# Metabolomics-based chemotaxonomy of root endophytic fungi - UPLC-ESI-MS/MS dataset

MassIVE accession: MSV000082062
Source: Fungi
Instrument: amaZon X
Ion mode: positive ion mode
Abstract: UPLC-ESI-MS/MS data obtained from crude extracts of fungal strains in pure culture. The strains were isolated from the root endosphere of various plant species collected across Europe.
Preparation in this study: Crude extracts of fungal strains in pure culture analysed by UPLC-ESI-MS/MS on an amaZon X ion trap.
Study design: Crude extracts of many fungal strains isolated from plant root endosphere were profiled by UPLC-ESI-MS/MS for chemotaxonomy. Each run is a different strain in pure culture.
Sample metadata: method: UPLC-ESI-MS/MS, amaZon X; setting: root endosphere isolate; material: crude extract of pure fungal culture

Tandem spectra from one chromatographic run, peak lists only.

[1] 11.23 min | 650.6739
236.025 999
294.120 165
632.345 83
604.397 82
237.043 81
238.095 69
548.340 59
505.305 43
272.139 35
605.453 34
585.229 28
574.480 26
588.242 24
631.423 24
578.296 21
632.515 21
239.188 21
248.089 18
586.243 18
587.323 17
513.180 16
576.333 15

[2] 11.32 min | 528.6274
510.349 999
511.358 572
273.126 141
512.355 121
255.089 61
272.190 40
384.242 33
483.338 30
172.056 29
501.400 26
500.352 16
171.101 15
274.017 13
502.274 13
484.398 12
473.270 11
245.180 11
319.017 11
154.099 10

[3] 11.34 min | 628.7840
610.444 999
611.393 696
612.402 185
593.404 91
609.371 67
272.217 34
273.103 32
601.381 31
600.400 31
594.339 30
255.025 22
301.042 14
613.303 12
581.118 11
445.867 11
312.084 11
540.031 10
384.338 10

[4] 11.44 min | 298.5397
261.197 999
279.235 899
233.174 697
263.223 583
226.173 536
246.115 515
245.169 511
254.173 465
209.053 398
238.959 362
170.928 362
243.190 356
273.928 355
260.991 330
270.192 277
138.053 269
241.084 269
161.209 261
163.116 250
237.084 217
109.145 195
182.896 182

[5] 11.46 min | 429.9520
311.271 999
411.298 457
312.302 209
412.293 195
309.210 178
410.350 142
287.143 104
269.174 100
281.175 92
251.164 88
345.164 85
173.069 68
315.176 67
267.183 66
211.121 64
213.185 63
241.154 61
327.165 57
291.160 56
201.059 48
249.068 43
185.123 43

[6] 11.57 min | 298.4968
175.073 999
279.259 893
263.189 881
158.147 787
179.178 645
283.272 593
274.990 541
278.209 442
227.005 388
245.053 355
213.960 318
252.178 296
254.177 289
211.053 271
213.022 245
256.897 243
100.024 216
157.146 201
159.178 200
147.022 186
107.022 185
171.959 176

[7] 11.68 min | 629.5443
611.376 999
612.386 376
412.327 227
610.438 225
255.082 178
413.379 113
598.418 72
313.201 59
613.389 40
540.389 39
593.411 38
566.415 35
592.251 30
395.298 29
273.143 27
414.200 26
594.315 22
609.829 20
365.900 19
612.053 19
394.349 19
463.216 19

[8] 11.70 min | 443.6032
425.226 999
261.100 798
426.333 569
325.236 401
407.368 260
397.276 246
311.307 241
424.236 231
427.357 217
301.132 202
409.402 160
341.068 140
408.117 136
379.296 120
283.086 118
396.137 110
227.160 103
363.236 102
315.169 101
326.317 100
367.297 98
439.932 92

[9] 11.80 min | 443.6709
311.304 999
425.295 971
429.088 737
427.330 546
261.073 508
424.329 415
426.437 366
312.214 217
424.712 171
319.164 169
397.078 150
385.273 134
392.707 130
409.347 124
426.155 117
408.271 115
401.259 113
301.118 109
356.190 108
297.154 107
342.992 104
400.222 102

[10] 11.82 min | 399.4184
381.238 999
311.217 759
352.373 578
315.153 509
386.116 502
299.133 459
379.338 450
353.279 427
380.274 334
363.376 309
296.299 290
301.217 277
383.024 235
229.192 233
334.899 230
217.046 226
382.333 225
390.718 222
269.086 213
306.158 208
269.309 205
213.028 190

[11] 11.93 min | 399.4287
381.258 999
311.308 762
149.062 726
380.171 544
296.253 529
379.166 441
341.202 348
285.202 284
385.110 271
299.046 246
340.194 229
268.072 196
283.264 183
300.046 182
243.098 180
357.041 174
217.157 171
227.118 170
356.654 167
209.226 164
171.064 156
240.116 151

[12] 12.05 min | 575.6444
557.298 999
556.312 993
530.365 917
558.212 913
559.258 788
540.182 541
539.256 461
552.299 450
546.429 396
558.978 396
541.246 376
529.287 371
393.169 366
531.301 353
239.991 351
395.199 349
510.663 318
489.177 297
532.182 283
494.552 281
538.246 266
514.339 266

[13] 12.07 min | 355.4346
337.258 999
319.290 468
338.336 216
301.297 182
336.239 130
123.118 104
335.213 102
333.658 94
186.191 82
135.055 81
295.133 78
321.203 77
217.154 76
235.127 74
320.317 74
241.050 67
151.169 63
263.203 60
249.202 59
326.285 56
163.196 53
175.142 52

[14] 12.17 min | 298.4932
280.279 999
279.203 935
153.042 421
283.974 386
159.116 264
253.147 253
278.210 243
214.146 230
205.147 230
241.116 226
256.959 215
255.191 210
209.928 154
146.928 146
282.304 141
243.178 133
296.897 127
262.084 125
280.805 104
129.099 98
254.216 97
203.178 91

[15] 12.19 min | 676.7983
563.257 999
336.163 891
481.252 447
350.184 430
549.252 394
463.191 270
449.292 222
564.236 202
337.088 190
550.202 128
218.094 107
232.062 91
641.084 89
630.449 89
464.235 87
354.185 84
657.392 83
294.077 81
563.690 69
649.363 68
650.397 67
351.146 66

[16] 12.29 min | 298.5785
254.257 999
199.098 981
279.197 929
127.147 889
195.147 765
240.209 672
213.022 662
154.868 568
109.053 560
199.866 462
253.147 428
277.928 410
158.960 408
178.178 405
221.932 377
238.959 367
241.110 367
255.116 366
236.928 340
268.272 324
191.178 229
215.178 220

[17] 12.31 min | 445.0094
427.275 999
409.285 269
428.324 185
383.307 146
317.182 138
385.286 109
285.124 108
257.182 97
303.111 94
381.305 93
365.272 83
399.317 81
425.270 73
339.158 57
391.283 56
239.141 54
426.245 53
410.255 50
311.242 46
193.059 45
301.120 45
247.133 42

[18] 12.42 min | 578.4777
236.039 999
532.280 197
238.092 152
476.354 98
294.059 81
560.386 74
237.075 72
397.298 71
531.231 62
533.146 55
295.134 43
272.153 42
398.169 33
550.371 33
477.441 32
171.064 29
414.334 28
534.126 28
471.085 25
560.146 25
248.096 25
549.349 25

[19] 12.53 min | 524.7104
359.176 999
313.231 868
359.686 401
360.199 385
314.304 213
358.193 138
331.197 102
360.682 94
479.230 78
387.104 73
358.786 60
361.130 47
481.189 44
240.883 40
315.325 37
480.051 36
327.202 26
240.129 25
405.219 24
461.294 24
389.266 23
331.911 22

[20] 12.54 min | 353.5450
335.149 999
313.335 850
309.210 722
152.111 600
229.053 433
333.939 412
209.959 404
324.960 402
332.992 339
280.209 336
334.088 319
270.209 263
153.053 240
317.209 240
175.177 211
292.176 134
325.283 120
238.146 114
271.052 102
233.178 87
189.018 68
178.894 36

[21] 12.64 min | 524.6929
479.293 999
313.205 587
359.244 509
327.168 429
506.307 420
283.147 391
480.373 348
360.233 312
507.216 274
508.382 244
285.154 201
435.294 197
505.335 195
463.315 188
481.308 182
465.284 173
385.122 160
509.442 157
509.123 141
321.197 140
504.803 129
445.382 119

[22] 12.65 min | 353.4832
334.110 999
336.126 285
335.235 244
289.147 156
338.974 146
165.104 128
320.147 99
237.959 96
292.993 89
310.959 88
168.897 88
317.393 87
140.084 86
153.147 85
269.991 84
277.148 84
299.115 73

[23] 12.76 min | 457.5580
366.418 999
212.232 279
367.398 256
438.297 55
213.229 48
397.331 29
439.282 28
398.319 22
270.191 22
437.220 19
321.223 18
312.135 18
284.090 16
440.326 16
421.299 16
256.212 14
340.162 14
228.087 13
290.235 12

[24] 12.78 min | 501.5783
482.345 999
483.314 368
456.309 190
484.349 150
457.314 111
261.084 102
420.180 74
485.356 63
441.244 62
443.262 50
262.068 49
419.153 46
337.168 43
438.244 37
465.198 32
454.170 30
461.130 29
444.264 29
243.126 28
481.240 27
311.103 27
442.107 25

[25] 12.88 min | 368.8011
324.350 999
258.178 383
349.388 376
333.345 370
351.253 351
212.240 327
351.417 247
217.084 233
231.178 228
352.417 226
309.172 219
270.334 207
316.178 206
204.053 206
362.147 187
331.289 186
240.803 178
243.085 175
267.116 173
322.277 170
119.053 168
139.147 162

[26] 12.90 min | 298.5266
228.130 999
159.093 904
279.203 764
263.150 561
269.012 526
241.053 491
257.209 433
183.084 410
262.178 360
156.991 347
253.207 345
227.210 328
167.209 312
243.124 268
212.178 246
187.178 212
242.129 210
280.122 206
256.227 198
184.178 191
225.099 178
247.928 168

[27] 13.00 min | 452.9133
313.339 999
411.182 753
309.102 559
413.228 542
184.239 282
325.101 266
172.139 220
435.167 215
311.142 179
433.760 167
410.280 162
432.260 161
433.128 144
431.522 126
314.347 123
432.749 118
434.426 118
212.147 112
431.912 105
297.080 94
451.274 91
436.147 82

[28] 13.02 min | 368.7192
324.351 999
333.338 296
237.071 289
365.959 239
349.283 210
317.303 162
308.381 141
351.354 112
348.149 107
213.173 102
185.991 99
286.897 97
314.084 87
326.741 85
332.241 85
157.178 80
302.302 80
323.930 78
341.240 75
284.325 74
289.272 70
243.168 69

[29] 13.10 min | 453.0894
312.389 999
411.208 625
309.146 502
413.200 389
325.103 270
295.163 264
313.381 171
432.331 167
432.753 164
431.464 140
431.727 132
433.877 131
434.211 120
436.236 106
433.131 95
311.079 92
431.971 85
450.316 84
435.363 81
451.176 74
410.254 73
310.351 69

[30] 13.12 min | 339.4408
321.269 999
303.273 304
322.316 224
304.254 96
213.179 87
255.166 77
191.183 68
223.170 65
227.124 63
185.141 62
205.233 62
241.145 50
177.151 49
199.122 45
265.289 45
251.235 43
163.157 42
149.154 41
157.069 41
167.151 39
297.244 38
268.913 35

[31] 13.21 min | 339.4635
321.290 999
303.317 469
195.162 102
163.178 79
125.154 56
191.120 55
209.138 54
227.229 51
278.845 48
149.085 48
232.991 48
304.366 47
283.143 44
185.105 44
322.273 41
255.189 41
121.127 41
142.162 41
241.282 40
293.157 40
181.211 38
226.959 37

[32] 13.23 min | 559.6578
439.317 999
479.287 228
440.329 139
455.430 60
391.301 52
347.179 46
239.030 44
480.400 40
525.600 30
395.261 29
542.194 28
540.335 26
542.585 26
558.006 25
471.251 25
546.866 25
513.290 24
427.201 24
265.054 23
498.397 22
431.234 21
515.193 21

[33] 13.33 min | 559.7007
439.328 999
479.306 309
440.264 235
541.253 95
480.291 92
540.421 49
543.305 49
491.319 48
238.995 46
307.376 40
529.315 38
333.082 35
455.358 35
542.239 34
523.321 29
445.299 28
441.309 27
395.363 27
540.169 27
440.531 26
435.269 26
471.196 25

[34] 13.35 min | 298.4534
210.097 999
148.105 514
296.132 458
211.184 384
134.055 364
239.030 319
225.140 259
162.188 258
182.078 236
240.284 213
279.205 198
267.022 177
212.990 152
169.147 149
282.178 143
176.142 143
199.209 142
212.092 123
269.085 113
214.084 92
121.056 91
159.179 90

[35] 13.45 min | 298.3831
210.073 999
211.103 637
170.194 599
148.037 484
224.053 480
288.179 455
139.115 414
292.022 387
225.157 365
213.132 354
162.865 333
181.221 333
279.118 330
173.178 317
212.084 307
260.251 306
251.023 297
252.178 261
253.125 256
243.145 238
139.959 234
242.178 203

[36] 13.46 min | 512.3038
283.241 999
256.263 828
493.377 549
495.298 459
327.160 336
477.339 285
284.224 268
496.355 256
493.027 216
397.207 205
229.002 196
228.192 190
338.254 180
257.180 176
437.207 175
492.196 174
465.379 168
482.281 163
311.283 162
490.171 157
467.191 149
494.335 121

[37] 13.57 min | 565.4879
195.022 999
317.208 898
333.168 509
461.298 451
433.329 429
419.364 396
447.148 353
181.048 344
225.018 277
335.294 258
254.026 246
561.281 239
239.079 234
547.207 232
275.198 226
425.408 222
434.275 222
403.363 205
421.291 193
508.292 168
448.311 151
548.325 149

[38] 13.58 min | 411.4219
393.246 999
287.113 691
267.164 545
269.114 424
185.117 398
285.122 350
392.297 338
394.266 330
341.193 324
375.271 300
353.232 280
225.103 266
173.083 266
257.219 237
315.152 219
161.083 214
157.048 211
283.210 190
211.014 189
253.086 187
199.239 185
251.165 184

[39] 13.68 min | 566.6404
387.227 999
341.320 764
388.229 471
387.749 341
342.284 175
388.742 136
389.252 95
507.215 83
509.202 54
386.785 41
385.744 40
489.210 31
359.287 30
417.174 29
508.183 29
386.231 24
511.229 21
508.492 21
416.153 20
340.934 19
242.901 19
510.190 19

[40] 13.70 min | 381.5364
298.272 999
363.200 938
263.147 684
323.289 569
313.272 555
269.070 502
344.397 484
267.053 406
339.090 396
169.053 385
289.147 284
296.053 281
139.053 219
373.365 212
341.057 193
360.084 187
285.147 178
338.084 169
354.022 155
278.208 152
364.116 127
365.933 123

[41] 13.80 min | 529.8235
510.284 999
485.323 879
377.353 472
455.182 446
399.241 395
511.556 340
427.147 314
473.522 276
427.376 237
456.303 231
390.178 230
355.303 206
297.272 198
527.459 198
416.116 197
487.116 179
484.553 169
287.084 165
511.151 161
493.325 155
447.272 153
418.837 152

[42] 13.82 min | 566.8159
551.343 999
549.326 171
493.328 157
327.174 156
437.285 151
357.278 134
313.169 99
387.199 98
550.322 80
341.271 71
385.800 70
438.338 66
548.408 62
507.199 59
494.347 59
511.332 57
221.021 54
463.277 53
298.275 52
387.699 51
295.220 43
388.187 43

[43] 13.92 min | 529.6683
483.275 999
510.414 906
513.330 905
360.355 825
473.318 734
511.347 729
512.232 616
482.521 543
471.199 428
297.268 355
482.067 345
475.146 341
283.183 337
219.048 330
405.054 327
484.327 326
485.146 320
361.410 320
261.058 319
492.301 311
238.985 311
494.227 308

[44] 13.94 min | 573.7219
411.326 999
555.338 390
527.254 375
461.203 283
536.291 283
529.376 241
462.259 235
556.380 216
534.344 182
535.306 180
431.259 173
425.365 172
511.254 165
433.298 158
455.288 148
337.210 146
557.397 130
499.311 125
528.531 123
517.452 115
487.280 111
554.435 109

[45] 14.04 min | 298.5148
279.224 999
261.273 639
199.022 362
268.116 319
231.209 288
143.053 251
239.147 251
186.209 232
226.210 225
227.023 207
152.084 185
185.147 153
268.311 140
242.303 132
280.209 132
241.083 117
143.923 116
256.084 112
163.020 81
158.989 79
213.118 78
252.995 69

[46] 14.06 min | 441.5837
337.172 999
423.330 719
353.166 637
189.144 499
345.232 452
421.310 448
422.387 379
233.157 369
283.112 305
323.141 282
405.312 267
354.195 262
215.176 258
269.193 257
297.167 235
243.130 212
424.405 201
315.234 194
395.311 191
161.110 189
379.321 189
219.040 188

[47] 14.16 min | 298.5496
199.022 999
282.210 806
279.745 798
280.242 678
254.272 607
158.897 502
184.055 444
183.178 373
261.178 300
172.054 297
262.054 249
283.148 231
255.021 196
263.209 161
251.091 158
228.084 152
214.271 138
138.834 105
279.020 98
264.234 97
129.062 94
187.145 78

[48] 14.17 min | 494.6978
270.279 999
271.301 227
298.326 139
242.234 86
435.237 76
277.134 53
405.262 53
423.229 53
421.262 49
477.352 48
295.152 47
447.273 44
367.097 43
476.324 40
307.230 39
433.433 37
475.244 35
455.117 35
319.272 33
453.154 33
204.982 32
224.209 30

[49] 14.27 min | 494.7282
283.146 999
476.184 824
433.416 742
475.343 735
419.278 709
477.332 611
449.112 523
242.291 521
479.191 478
330.150 410
435.380 408
449.341 397
271.210 389
453.362 370
298.361 347
478.325 314
242.893 300
394.335 288
253.173 286
478.105 283
393.269 280
381.169 268

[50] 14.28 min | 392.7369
149.014 999
279.070 782
167.010 223
280.085 185
281.070 181
260.935 128
260.217 112
149.882 109
113.048 73
259.988 66
268.286 58
110.991 55
282.240 54
259.720 52
357.147 45
278.067 44
267.148 32
251.053 29
265.178 28
318.023 26
172.069 25
247.157 24

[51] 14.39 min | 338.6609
321.288 999
303.270 888
304.256 251
322.269 243
149.109 112
137.111 92
212.189 90
163.142 80
121.131 77
184.193 75
226.260 71
123.095 70
135.102 66
177.122 64
111.139 63
205.092 58
209.141 53
125.058 52
240.134 50
221.170 47
247.215 45
198.143 45

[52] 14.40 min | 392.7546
149.017 999
279.076 547
166.986 299
281.164 229
113.104 192
260.273 133
265.136 115
375.223 114
150.047 81
373.395 79
267.186 73
268.228 63
279.988 59
260.963 57
163.087 57
305.230 51
277.251 50
227.132 44
282.134 44
373.903 40
195.100 40
307.219 39

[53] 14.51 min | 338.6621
321.261 999
303.295 915
322.271 157
254.265 129
304.292 113
121.110 106
209.157 103
149.124 98
153.053 79
135.180 67
181.104 61
219.180 58
177.103 56
207.099 55
296.151 52
107.126 50
205.137 49
195.015 49
212.126 48
240.210 47
226.257 45
191.008 45

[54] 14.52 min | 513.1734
511.225 999
479.334 209
495.234 146
429.353 105
494.315 104
496.370 93
327.223 85
493.217 63
466.293 60
443.121 46
339.293 46
200.006 45
321.324 44
427.431 44
443.303 42
227.913 39
286.256 39
467.295 38
495.422 37
445.407 37
399.406 36
211.084 35

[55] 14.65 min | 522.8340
298.325 999
270.338 689
465.353 409
505.260 292
503.351 188
297.141 144
504.302 117
478.189 101
506.351 101
463.386 93
521.328 90
435.194 89
475.407 86
433.291 83
477.403 81
365.138 77
507.278 76
296.220 74
283.183 73
321.083 70
520.367 62
460.227 61

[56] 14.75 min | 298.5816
268.249 999
279.209 280
270.270 271
225.053 240
283.176 138
229.022 127
186.146 125
244.205 68
267.870 51
199.048 46
113.048 29
158.198 26
233.853 18

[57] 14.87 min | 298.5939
268.218 999
220.116 645
147.022 582
270.209 425
158.116 261
142.178 253
279.051 217
297.053 213
255.082 138
227.115 137
211.094 15

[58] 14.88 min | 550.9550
298.341 999
535.374 467
299.356 283
533.282 185
505.302 68
489.358 64
393.114 57
534.930 51
323.173 44
271.175 42
465.213 36
341.167 35
549.327 33
534.136 32
380.241 31
479.177 31
491.309 30
475.239 30
305.076 27
426.261 26
506.308 25
221.029 25

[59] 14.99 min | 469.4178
467.186 999
451.271 633
452.338 239
283.101 184
422.337 121
423.272 121
425.341 113
453.255 109
333.265 106
449.295 98
172.178 83
191.118 80
450.282 80
435.293 72
409.290 70
253.085 69
159.158 57
389.304 56
388.842 54
400.303 50
405.109 50
401.243 47

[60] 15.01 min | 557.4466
555.207 999
539.227 155
371.144 75
538.315 71
540.406 65
521.304 52
411.371 50
372.189 42
317.206 39
501.358 36
431.382 36
177.085 34
275.125 32
539.393 31
477.451 30
256.912 29
283.300 28
471.235 27
210.076 27
537.215 27
469.263 26
555.558 26

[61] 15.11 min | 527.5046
255.119 999
443.294 643
509.345 588
327.139 456
525.393 338
510.235 185
459.246 153
483.256 137
256.110 122
328.078 115
213.135 99
511.308 98
197.032 94
508.454 81
469.178 80
444.281 73
460.284 69
508.953 55
469.421 52
445.269 51
457.338 48
510.501 48

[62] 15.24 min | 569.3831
313.165 999
271.110 310
371.162 188
255.126 185
553.288 177
314.121 81
551.438 76
481.255 59
483.028 55
311.090 54
315.210 50
439.274 44
535.342 43
369.130 41
425.125 37
554.245 34
343.215 33
325.223 33
441.252 32
511.149 30
500.703 30
504.943 29

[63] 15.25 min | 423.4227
200.080 999
377.164 160
172.057 127
201.058 99
405.261 72
195.085 72
407.248 68
201.917 50
365.197 34
342.204 32
408.257 29
406.330 28
251.146 22
381.116 21
378.408 21
404.209 19
130.120 18
255.095 17
116.030 16
386.272 16
377.324 16
421.678 16
